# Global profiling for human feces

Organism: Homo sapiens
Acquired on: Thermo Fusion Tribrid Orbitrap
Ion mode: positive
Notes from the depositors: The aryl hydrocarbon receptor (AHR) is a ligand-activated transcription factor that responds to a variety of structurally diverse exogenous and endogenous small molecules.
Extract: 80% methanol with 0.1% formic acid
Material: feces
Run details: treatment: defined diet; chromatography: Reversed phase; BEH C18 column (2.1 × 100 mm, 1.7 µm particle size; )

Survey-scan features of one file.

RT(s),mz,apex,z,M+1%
75,113.0235,8.0e5,-,-
75,273.1080,7.7e5,-,-
75,316.1501,7.6e5,-,-
75,142.0500,7.6e5,-,-
75,117.0742,7.6e5,-,-
75,291.1550,6.9e5,-,-
75,213.0870,6.3e5,-,-
75,181.0496,6.3e5,-,-
75,185.1285,6.2e5,-,-
75,211.1441,6.1e5,-,-
77,204.0867,1.7e6,-,-
77,98.0603,1.7e6,-,-
77,217.1183,1.7e6,-,-
77,114.0552,1.5e6,-,-
77,100.1123,1.1e6,-,-
77,254.1387,7.6e5,-,-
77,151.0867,2.4e5,-,-
78,133.0974,1.8e6,-,-
78,251.1391,1.5e6,-,-
78,233.1133,1.2e6,-,-
78,159.0766,6.4e5,-,-
78,262.1398,6.1e5,-,-
78,205.1263,5.7e5,-,-
78,116.0530,5.6e5,-,-
78,130.1227,2.9e5,-,-
78,306.1008,2.8e5,-,-
78,196.0605,2.8e5,-,-
79,91.0545,2.2e6,-,-
79,170.0926,1.6e6,-,-
79,101.0236,1.3e6,-,-
79,289.1395,1.1e6,-,-
79,246.6289,5.2e5,-,-
79,169.0496,2.4e5,-,-
81,166.1228,1.6e6,-,-
81,231.1452,1.2e6,-,-
81,221.1164,1.0e6,-,-
81,120.0810,5.0e5,-,-
81,79.0545,4.7e5,-,-
81,231.0799,4.4e5,-,-
81,369.3518,2.6e5,-,-
81,217.0708,2.6e5,-,-
81,267.1275,2.1e5,-,-
81,175.0602,1.9e5,-,-
82,139.0755,6.9e5,-,-
82,289.0919,3.7e5,-,-
82,99.0555,3.0e5,-,-
83,261.1446,1.7e6,-,-
83,212.1030,1.0e6,-,-
83,162.0552,8.0e5,-,-
83,194.6314,6.5e5,-,-
83,87.0556,4.4e5,-,-
83,180.1238,4.4e5,-,-
83,192.0690,3.9e5,-,-
83,241.0901,3.9e5,-,-
83,287.1355,3.2e5,-,-
83,169.0861,1.6e5,-,-
84,246.1336,2.0e6,-,-
84,218.0846,1.0e6,-,-
84,221.0921,3.9e5,-,-
84,171.0878,2.8e5,-,-
84,157.1337,2.2e5,-,-
85,218.1136,2.0e6,-,-
85,158.0813,2.0e6,-,-
85,188.0741,8.2e5,-,-
85,318.0973,7.0e5,-,-
85,202.0711,3.8e5,-,-
85,204.6032,3.7e5,-,-
85,172.1081,3.7e5,-,-
85,134.0966,3.6e5,-,-
85,334.1609,2.1e5,-,-
85,235.1079,2.0e5,-,-
85,302.1237,1.7e5,-,-
86,133.0320,2.1e6,-,-
86,121.0650,2.0e6,-,-
86,158.0925,1.7e6,-,-
86,205.1183,1.6e6,-,-
86,229.1295,3.5e5,-,-
86,139.0392,3.4e5,-,-
86,100.0774,2.9e5,-,-
86,297.1082,1.9e5,-,-
86,315.1551,1.7e5,-,-
88,210.0762,1.2e6,-,-
88,242.1136,1.2e6,-,-
88,252.1232,8.5e5,-,-
88,108.0810,8.1e5,-,-
88,232.1292,7.6e5,-,-
88,179.0816,3.0e5,-,-
88,141.0184,2.6e5,-,-
89,260.1969,1.8e6,-,-
89,239.1391,1.1e6,-,-
89,246.1449,1.1e6,-,-
89,260.1605,8.4e5,-,-
89,85.0651,8.3e5,-,-
89,318.1660,7.2e5,-,-
89,168.0292,6.8e5,-,-
89,269.1609,6.3e5,-,-
89,300.1191,5.1e5,-,-
89,228.1343,5.0e5,-,-
89,257.1497,4.9e5,-,-
89,310.1286,4.0e5,-,-
